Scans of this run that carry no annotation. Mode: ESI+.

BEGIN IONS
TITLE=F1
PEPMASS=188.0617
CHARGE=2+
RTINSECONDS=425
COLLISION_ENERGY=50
250.0056 100
231.9950 86
57.0706 36
220.1038 16
55.9352 12
213.9842 8
90.9481 7
255.0104 7
88.0221 5
134.5117 5
118.9678 4
128.9506 4
273.0222 3
95.0496 3
135.9455 3
73.9920 3
113.9640 3
123.9455 3
END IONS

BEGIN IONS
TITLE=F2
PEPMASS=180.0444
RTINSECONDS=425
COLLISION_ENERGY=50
56.9655 100
97.9918 10
132.9586 5
155.9749 5
116.0022 4
96.9381 3
120.0528 3
102.9486 3
114.9485 3
57.0707 3
128.9509 2
164.0401 2
140.9513 2
73.9920 2
126.9721 2
END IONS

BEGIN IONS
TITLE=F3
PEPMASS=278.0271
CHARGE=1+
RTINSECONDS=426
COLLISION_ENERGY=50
250.0056 100
231.9951 88
84.9602 23
219.0952 17
56.9655 13
213.9843 10
73.9919 6
230.8808 6
102.9706 6
273.0214 6
268.0164 4
212.8707 4
255.0106 4
184.0279 3
166.0174 3
195.9738 3
248.8914 3
101.9323 3
END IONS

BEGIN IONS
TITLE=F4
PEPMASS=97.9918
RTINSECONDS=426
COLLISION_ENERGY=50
56.9655 100
END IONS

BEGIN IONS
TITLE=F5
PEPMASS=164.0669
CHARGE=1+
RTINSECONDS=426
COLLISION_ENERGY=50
100.0248 100
118.0352 55
82.0144 19
105.0339 11
123.0405 6
141.0510 4
122.0193 3
116.9665 3
END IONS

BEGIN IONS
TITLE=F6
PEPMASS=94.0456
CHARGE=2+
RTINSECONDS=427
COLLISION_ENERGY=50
71.0297 100
80.0350 34
82.5377 15
100.0247 4
62.0245 3
91.5430 3
END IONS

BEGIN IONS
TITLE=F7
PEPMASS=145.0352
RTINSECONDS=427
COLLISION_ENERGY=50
121.9663 100
62.9298 37
122.0194 17
103.9559 4
97.0082 2
END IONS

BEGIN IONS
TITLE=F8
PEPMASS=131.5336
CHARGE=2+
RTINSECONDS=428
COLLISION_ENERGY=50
122.0194 100
99.0037 54
97.0079 28
125.9611 23
107.9509 19
90.9037 18
150.0143 14
71.9300 14
148.9770 12
89.9403 12
222.6809 10
222.6908 9
222.6659 7
72.9379 6
78.9978 6
159.5068 5
187.1791 4
247.1105 4
END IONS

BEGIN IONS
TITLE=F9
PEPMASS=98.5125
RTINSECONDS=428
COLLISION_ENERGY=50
56.9655 100
87.0046 2
END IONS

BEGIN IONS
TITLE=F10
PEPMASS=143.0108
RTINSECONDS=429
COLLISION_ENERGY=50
120.0238 100
97.0081 42
113.9639 27
72.9379 20
56.9430 19
131.9745 17
118.9677 16
90.9482 14
78.9977 8
59.9310 7
119.9881 6
137.9982 6
60.9514 4
60.9584 3
55.9352 3
97.0653 3
END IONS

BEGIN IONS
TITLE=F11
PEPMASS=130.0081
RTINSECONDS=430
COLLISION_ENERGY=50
97.0081 100
120.0238 26
78.9977 15
88.9532 4
125.0028 4
55.9352 4
60.9873 2
END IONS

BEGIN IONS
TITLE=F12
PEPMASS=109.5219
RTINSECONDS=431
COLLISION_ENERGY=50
87.0046 100
86.0069 30
96.0098 22
95.0120 10
77.9994 9
67.0548 6
104.9036 2
77.0016 2
90.9482 2
END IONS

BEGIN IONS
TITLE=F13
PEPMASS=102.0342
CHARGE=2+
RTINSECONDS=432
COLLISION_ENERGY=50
79.0185 100
56.9655 99
88.0237 74
67.5105 28
76.5158 18
70.0132 13
58.5053 8
97.0289 5
99.5315 5
90.5264 5
97.0082 4
59.0612 3
60.9584 3
94.9381 2
END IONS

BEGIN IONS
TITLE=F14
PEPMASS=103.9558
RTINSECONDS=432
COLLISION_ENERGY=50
62.9298 100
58.0659 79
60.9584 35
81.0148 30
97.0081 16
90.0200 13
58.9616 13
89.0217 9
60.0815 8
80.0165 8
60.0451 8
78.9977 8
56.9656 6
52.0206 5
END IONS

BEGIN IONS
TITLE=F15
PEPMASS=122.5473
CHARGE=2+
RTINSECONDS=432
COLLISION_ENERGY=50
100.0247 100
118.0351 40
82.0143 23
220.9697 22
220.9561 15
94.0658 10
88.0238 8
96.1150 6
56.6244 6
107.9030 6
140.4675 6
53.2693 6
51.7637 5
100.8714 5
58.6161 5
END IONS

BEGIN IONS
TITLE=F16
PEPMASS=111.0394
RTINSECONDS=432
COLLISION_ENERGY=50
87.0045 100
96.0098 18
88.0047 12
97.0100 10
77.9993 6
END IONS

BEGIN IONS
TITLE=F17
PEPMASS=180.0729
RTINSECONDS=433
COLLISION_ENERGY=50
56.9655 100
97.9918 10
132.9589 6
96.9380 4
57.0706 4
120.0528 4
116.0022 3
114.9484 3
155.9746 3
102.9486 3
164.0405 2
126.9721 2
141.9587 2
95.0497 2
142.9669 2
91.0548 2
END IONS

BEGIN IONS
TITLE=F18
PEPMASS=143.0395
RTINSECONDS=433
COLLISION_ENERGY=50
120.0238 100
97.0080 40
113.9639 31
72.9377 26
118.9675 23
56.9429 20
131.9742 15
90.9480 7
78.9975 7
137.9980 6
59.9309 6
60.9584 5
60.9511 5
143.0394 5
102.0134 4
119.9877 4
95.0493 4
96.0527 3
END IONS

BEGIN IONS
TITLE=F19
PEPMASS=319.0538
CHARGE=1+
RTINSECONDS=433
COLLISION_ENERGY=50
250.0055 100
231.9948 95
219.1719 35
219.1853 19
213.9844 8
100.0528 6
END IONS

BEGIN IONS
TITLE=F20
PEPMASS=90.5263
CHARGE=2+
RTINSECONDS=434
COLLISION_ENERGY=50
56.9655 100
87.0044 30
79.0184 24
88.0236 22
113.9639 19
67.5105 17
72.0814 17
76.5157 13
143.5006 9
174.8395 9
164.3577 8
123.8424 8
105.0661 8
57.8378 8
105.5623 7
122.7119 7
123.2636 7
END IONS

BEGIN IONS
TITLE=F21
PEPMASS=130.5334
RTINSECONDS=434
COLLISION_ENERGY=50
97.0080 100
120.0238 22
78.9976 13
88.9531 5
125.0027 3
71.9300 2
END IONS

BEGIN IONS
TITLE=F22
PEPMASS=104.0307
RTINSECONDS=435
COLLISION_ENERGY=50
62.9298 100
58.0659 72
81.0149 29
60.9584 27
97.0081 24
90.0200 13
58.9616 10
56.9655 9
60.0451 6
80.0164 6
75.8919 5
60.0815 5
71.9966 5
61.9412 5
66.9650 4
END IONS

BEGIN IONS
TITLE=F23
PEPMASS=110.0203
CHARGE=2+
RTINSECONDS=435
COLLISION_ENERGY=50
87.0046 100
113.9640 25
96.0098 20
131.9743 14
98.5125 11
86.0069 8
77.9993 7
220.5129 3
220.5259 2
END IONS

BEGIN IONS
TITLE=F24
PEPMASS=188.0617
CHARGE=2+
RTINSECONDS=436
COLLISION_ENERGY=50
250.0056 100
231.9949 87
57.0706 33
217.3291 11
217.3425 11
55.9351 10
213.9838 8
273.0218 6
255.0110 6
88.0221 6
134.5121 5
90.9483 4
251.0098 4
268.0156 4
118.9676 4
56.9655 3
125.5067 3
105.9353 3
END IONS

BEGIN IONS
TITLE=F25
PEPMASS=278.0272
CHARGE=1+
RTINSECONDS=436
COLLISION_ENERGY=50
250.0056 100
231.9949 92
56.9655 16
84.9602 16
220.1043 13
213.9844 8
73.9919 7
255.0117 5
273.0218 4
114.0919 3
268.0158 3
102.9706 3
184.8761 3
248.8914 3
166.0173 2
230.8809 2
END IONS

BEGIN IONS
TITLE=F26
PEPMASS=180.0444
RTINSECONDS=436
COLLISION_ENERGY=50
56.9655 100
97.9918 10
57.0706 5
132.9589 5
155.9746 4
96.9380 4
116.0021 4
102.9486 4
114.9484 3
142.9669 3
164.0402 2
120.0528 2
128.9510 2
141.9590 2
END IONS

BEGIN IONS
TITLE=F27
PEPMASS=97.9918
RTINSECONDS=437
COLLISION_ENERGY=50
56.9655 100
END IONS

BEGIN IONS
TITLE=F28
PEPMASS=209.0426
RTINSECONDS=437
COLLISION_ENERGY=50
84.9603 100
57.0706 33
102.9707 17
149.0597 11
120.9809 5
174.9848 5
107.0495 4
56.9655 4
125.9864 4
73.9920 3
184.9690 3
117.9597 3
95.0496 3
137.0143 2
153.0699 2
143.9967 2
146.0198 2
195.9745 2
END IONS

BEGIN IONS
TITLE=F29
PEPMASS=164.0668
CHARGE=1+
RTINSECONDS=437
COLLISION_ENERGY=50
100.0247 100
118.0351 50
82.0143 18
123.0405 6
141.0511 4
105.0338 4
116.9664 3
122.0195 2
END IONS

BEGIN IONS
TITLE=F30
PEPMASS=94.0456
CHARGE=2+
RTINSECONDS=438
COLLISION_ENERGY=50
71.0298 100
80.0350 32
82.5377 15
100.0248 4
62.0245 4
91.5430 2
END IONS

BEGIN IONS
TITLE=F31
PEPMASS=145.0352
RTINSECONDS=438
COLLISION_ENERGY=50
121.9664 100
62.9298 39
122.0194 15
103.9560 5
97.0080 2
END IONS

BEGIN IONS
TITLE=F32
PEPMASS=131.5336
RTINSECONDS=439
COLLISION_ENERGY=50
122.0195 100
99.0037 64
97.0081 40
90.9039 23
125.9613 18
71.9299 18
89.9404 15
107.9508 15
78.9976 7
120.0236 6
72.9379 6
107.9920 5
88.9286 4
89.9070 4
126.9985 4
74.0199 3
END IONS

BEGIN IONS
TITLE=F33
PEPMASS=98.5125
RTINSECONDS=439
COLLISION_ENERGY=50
56.9655 100
87.0046 2
END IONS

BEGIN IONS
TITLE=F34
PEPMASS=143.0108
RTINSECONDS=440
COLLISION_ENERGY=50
120.0238 100
97.0080 43
72.9378 25
113.9639 24
56.9430 20
131.9744 19
118.9676 16
90.9483 12
78.9975 8
137.9983 7
119.9878 7
60.9512 6
102.0133 6
59.9310 5
95.0495 4
60.9871 4
101.9501 3
60.9583 3
END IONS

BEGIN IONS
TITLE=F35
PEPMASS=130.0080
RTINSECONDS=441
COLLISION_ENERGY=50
97.0081 100
120.0238 24
78.9977 17
88.9532 5
55.9352 4
60.9872 2
END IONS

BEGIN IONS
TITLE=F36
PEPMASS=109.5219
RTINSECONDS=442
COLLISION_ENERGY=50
87.0046 100
86.0069 26
96.0098 13
95.0121 5
77.9994 5
67.0549 5
77.0015 3
79.0548 3
81.0704 3
97.0602 3
76.9306 2
89.0328 2
END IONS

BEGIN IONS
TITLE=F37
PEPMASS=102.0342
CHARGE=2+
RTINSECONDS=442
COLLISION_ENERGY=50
56.9655 100
79.0185 100
88.0237 75
67.5106 26
76.5158 21
70.0132 17
58.5053 12
90.5264 7
59.0611 7
97.0288 6
60.9584 4
99.5316 4
97.0080 4
78.9976 3
END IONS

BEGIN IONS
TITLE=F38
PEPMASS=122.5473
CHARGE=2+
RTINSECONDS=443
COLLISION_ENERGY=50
100.0248 100
118.0350 38
82.0144 26
220.7103 25
220.7235 15
67.9161 7
55.4449 6
87.2293 6
137.0279 6
50.8917 6
128.0039 6
168.5918 6
END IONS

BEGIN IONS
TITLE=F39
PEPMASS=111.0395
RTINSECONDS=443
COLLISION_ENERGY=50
87.0046 100
96.0098 16
88.0047 14
97.0100 11
77.9994 8
END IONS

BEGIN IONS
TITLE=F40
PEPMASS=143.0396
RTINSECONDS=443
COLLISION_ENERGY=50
120.0238 100
97.0080 46
113.9640 27
72.9378 20
118.9676 19
56.9430 18
90.9483 13
137.9983 9
131.9745 9
78.9977 9
60.9512 7
143.0398 6
59.9309 5
119.9880 5
60.9585 5
95.0498 4
119.9678 4
118.9912 3
END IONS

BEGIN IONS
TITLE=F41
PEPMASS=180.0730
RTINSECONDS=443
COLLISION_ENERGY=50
56.9656 100
97.9919 10
132.9588 5
114.9485 4
116.0021 3
155.9746 3
164.0400 3
57.0706 3
96.9380 3
95.0496 3
102.9485 2
END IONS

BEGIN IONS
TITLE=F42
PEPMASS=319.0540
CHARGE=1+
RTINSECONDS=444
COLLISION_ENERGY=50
231.9951 100
250.0055 75
219.1767 57
56.9656 13
152.0553 7
END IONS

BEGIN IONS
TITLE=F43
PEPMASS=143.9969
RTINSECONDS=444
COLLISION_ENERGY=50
120.0238 100
97.0080 25
84.9602 23
137.9984 10
88.0762 9
78.9976 9
60.9872 7
119.1332 6
84.0780 5
END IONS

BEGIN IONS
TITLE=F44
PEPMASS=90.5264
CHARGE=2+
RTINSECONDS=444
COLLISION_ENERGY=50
56.9655 100
76.5157 23
67.5106 23
88.0236 22
79.0184 21
72.0814 20
87.0046 19
131.9744 13
113.9641 11
72.0451 9
104.8563 9
70.0659 8
64.9521 8
63.0586 8
124.7580 8
60.2548 7
110.8890 7
122.5681 7
END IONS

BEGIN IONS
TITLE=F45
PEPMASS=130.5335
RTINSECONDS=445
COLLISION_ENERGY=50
97.0080 100
120.0238 25
78.9976 15
88.9532 4
125.0026 3
END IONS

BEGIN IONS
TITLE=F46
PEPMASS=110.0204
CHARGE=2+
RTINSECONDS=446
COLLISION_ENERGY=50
87.0046 100
113.9640 23
96.0098 19
98.5125 15
131.9743 13
86.0069 7
77.9994 6
218.5632 4
218.5766 3
86.5061 3
END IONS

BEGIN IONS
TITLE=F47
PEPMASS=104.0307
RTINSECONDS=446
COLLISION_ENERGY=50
62.9298 100
58.0659 72
60.9584 25
97.0080 20
90.0201 17
81.0148 16
80.0164 11
60.0815 9
58.9615 6
56.9654 5
61.0402 4
74.9743 4
END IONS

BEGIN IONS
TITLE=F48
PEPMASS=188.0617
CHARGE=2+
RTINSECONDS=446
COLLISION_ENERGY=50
250.0056 100
231.9949 81
57.0706 32
220.5178 13
55.9351 12
213.9843 8
134.5117 6
119.9752 6
90.9481 5
273.0205 5
255.0098 5
95.0495 5
268.0161 4
105.9350 4
123.9454 4
88.0220 4
137.0146 3
146.0198 3
END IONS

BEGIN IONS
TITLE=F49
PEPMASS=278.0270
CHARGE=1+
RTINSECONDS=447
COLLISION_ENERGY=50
250.0055 100
231.9949 82
84.9603 23
219.0112 18
56.9655 17
213.9846 8
255.0112 6
73.9920 5
268.0162 3
102.9709 3
184.8754 3
273.0219 3
187.0279 3
248.8921 3
166.8651 3
169.0173 2
101.9326 2
202.8873 2
END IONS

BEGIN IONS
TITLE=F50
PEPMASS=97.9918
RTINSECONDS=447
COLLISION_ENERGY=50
56.9655 100
END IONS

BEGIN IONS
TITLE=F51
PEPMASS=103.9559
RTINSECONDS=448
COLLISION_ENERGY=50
62.9298 100
58.0659 59
60.9584 25
97.0080 20
81.0149 18
90.0200 16
80.0165 8
58.9616 7
60.0815 6
60.0450 6
78.9976 6
98.8712 5
END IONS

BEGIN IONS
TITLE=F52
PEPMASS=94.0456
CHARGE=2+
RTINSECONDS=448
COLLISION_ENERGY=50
71.0298 100
80.0350 26
82.5377 13
62.0245 5
100.0248 5
END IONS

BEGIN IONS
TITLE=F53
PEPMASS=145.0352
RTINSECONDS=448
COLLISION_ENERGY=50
121.9663 100
62.9298 40
122.0194 15
103.9560 5
END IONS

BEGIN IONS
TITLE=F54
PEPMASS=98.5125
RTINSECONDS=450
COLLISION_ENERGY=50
56.9655 100
87.0046 2
END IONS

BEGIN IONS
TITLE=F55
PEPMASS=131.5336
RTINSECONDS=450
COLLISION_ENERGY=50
122.0194 100
99.0037 76
90.9037 39
97.0081 34
71.9299 26
125.9612 24
107.9505 23
89.9403 19
72.9379 9
123.8481 6
78.9977 6
91.0549 5
108.9143 5
88.0091 5
END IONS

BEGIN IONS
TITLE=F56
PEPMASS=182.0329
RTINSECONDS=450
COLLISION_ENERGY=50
93.0371 100
136.0010 77
117.9907 65
79.0216 43
75.0267 41
121.0681 38
116.9721 35
111.9686 32
61.0112 29
56.9656 27
107.0526 27
112.0580 17
95.0163 16
58.9541 15
129.9792 15
130.0682 14
126.0734 14
149.0992 14
END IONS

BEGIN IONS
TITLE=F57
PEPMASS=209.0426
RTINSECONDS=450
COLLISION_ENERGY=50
84.9603 100
57.0706 27
102.9707 18
149.0599 10
56.9656 5
125.9864 4
120.9810 4
117.9597 3
174.9849 3
143.9969 3
107.0495 3
73.9922 3
END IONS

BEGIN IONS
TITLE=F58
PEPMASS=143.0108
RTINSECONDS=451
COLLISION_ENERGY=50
120.0238 100
97.0081 48
113.9641 29
72.9378 26
56.9430 21
118.9676 18
131.9745 15
90.9482 10
119.9878 9
137.9982 9
78.9976 8
59.9309 7
102.0134 5
60.9514 4
96.0530 3
60.9584 3
93.0596 3
81.0573 3
END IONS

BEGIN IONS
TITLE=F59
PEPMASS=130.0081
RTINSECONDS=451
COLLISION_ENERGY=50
97.0080 100
120.0238 24
78.9976 14
88.9531 6
55.9352 4
60.9872 3
END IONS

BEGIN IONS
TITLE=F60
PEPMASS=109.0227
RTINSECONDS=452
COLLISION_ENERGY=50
86.0069 100
85.0075 31
95.0121 25
81.0706 18
67.0550 15
63.0003 14
94.0126 10
END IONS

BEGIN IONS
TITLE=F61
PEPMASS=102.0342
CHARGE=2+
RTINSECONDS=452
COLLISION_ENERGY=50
56.9655 100
79.0185 92
88.0237 74
67.5105 26
76.5158 16
70.0133 15
58.5053 13
59.0611 6
97.0289 5
90.5264 5
60.9584 4
99.5317 4
97.0080 4
78.9977 3
74.0606 3
120.2636 2
59.0499 2
END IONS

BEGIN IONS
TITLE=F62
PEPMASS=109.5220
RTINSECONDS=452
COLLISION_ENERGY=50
87.0045 100
86.0069 30
96.0098 13
77.9993 7
95.0122 5
67.0548 4
81.0705 4
77.0017 4
63.0890 3
65.8929 3
END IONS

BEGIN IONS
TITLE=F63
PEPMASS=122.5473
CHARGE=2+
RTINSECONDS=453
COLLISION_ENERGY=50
100.0248 100
118.0350 45
218.9693 43
82.0143 28
218.9563 22
94.0657 18
69.9955 8
102.7566 7
118.0391 7
148.2673 7
91.0227 7
74.9024 7
145.4098 7
63.4207 6
156.9619 6
74.6142 6
70.9658 6
END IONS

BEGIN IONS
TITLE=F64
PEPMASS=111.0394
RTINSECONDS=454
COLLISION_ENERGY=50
87.0046 100
96.0098 20
88.0047 14
97.0099 10
77.9994 5
72.9378 2
END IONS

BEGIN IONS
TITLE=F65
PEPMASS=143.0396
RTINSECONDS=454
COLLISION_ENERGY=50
120.0237 100
97.0080 40
113.9639 26
72.9377 19
56.9430 14
118.9675 14
131.9744 13
137.9983 9
90.9482 8
60.9512 7
60.9584 7
119.9878 6
78.9976 6
59.9310 5
143.0394 4
55.9352 4
102.0136 3
95.0495 3
END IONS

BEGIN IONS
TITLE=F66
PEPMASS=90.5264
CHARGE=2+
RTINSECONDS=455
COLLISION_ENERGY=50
56.9655 100
72.0814 38
79.0183 34
67.5105 33
88.0237 32
76.5157 31
113.9640 23
87.0047 22
123.7536 12
131.9747 11
74.5701 11
110.4514 10
78.0019 10
84.8849 10
51.4266 10
74.6255 10
98.5066 10
70.2458 10
END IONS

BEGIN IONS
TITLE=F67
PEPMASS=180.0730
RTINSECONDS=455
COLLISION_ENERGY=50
56.9655 100
97.9918 10
132.9589 5
114.9486 4
96.9381 3
120.0528 3
155.9749 3
57.0707 2
128.9510 2
END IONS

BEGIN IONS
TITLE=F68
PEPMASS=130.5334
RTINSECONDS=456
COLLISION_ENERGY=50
97.0081 100
120.0238 30
78.9977 16
88.9531 5
125.0027 2
102.0134 2
END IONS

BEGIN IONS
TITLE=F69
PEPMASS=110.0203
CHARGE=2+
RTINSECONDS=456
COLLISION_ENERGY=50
87.0046 100
113.9640 22
96.0098 19
131.9743 11
98.5125 10
77.9994 6
86.0070 6
218.8657 4
218.8522 2
111.9687 2
END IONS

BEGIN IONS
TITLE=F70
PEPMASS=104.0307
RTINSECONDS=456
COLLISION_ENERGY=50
62.9298 100
58.0659 68
97.0081 28
60.9585 26
81.0150 15
90.0201 14
80.0165 10
58.9616 10
63.0004 8
60.0815 8
78.9976 6
89.0217 6
56.9655 6
53.0809 5
96.9129 5
54.0149 5
END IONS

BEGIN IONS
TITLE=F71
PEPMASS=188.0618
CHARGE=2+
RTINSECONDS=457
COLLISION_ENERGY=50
250.0056 100
231.9950 90
57.0706 40
55.9352 14
220.5234 12
213.9850 10
90.9483 10
134.5119 8
255.0111 7
118.9430 6
220.5104 5
268.0161 5
125.5064 4
251.0090 4
105.9354 4
273.0212 4
135.9457 4
123.9455 4
END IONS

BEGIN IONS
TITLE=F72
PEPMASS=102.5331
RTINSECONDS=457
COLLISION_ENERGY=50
56.9656 100
79.0185 79
88.0237 67
70.0133 10
97.0081 5
97.0288 4
60.9584 4
78.9977 2
END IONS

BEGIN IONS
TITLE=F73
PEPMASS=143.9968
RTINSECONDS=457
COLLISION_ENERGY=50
120.0237 100
97.0080 42
84.9603 21
137.9982 13
78.9976 11
119.9880 7
82.1013 6
102.0137 6
END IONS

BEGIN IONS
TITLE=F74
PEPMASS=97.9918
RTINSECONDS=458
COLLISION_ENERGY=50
56.9655 100
END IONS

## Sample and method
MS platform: Thermo Q Exactive HF hybrid Orbitrap
Run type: pooled QC
Sample: material: Phytoplankton
Title: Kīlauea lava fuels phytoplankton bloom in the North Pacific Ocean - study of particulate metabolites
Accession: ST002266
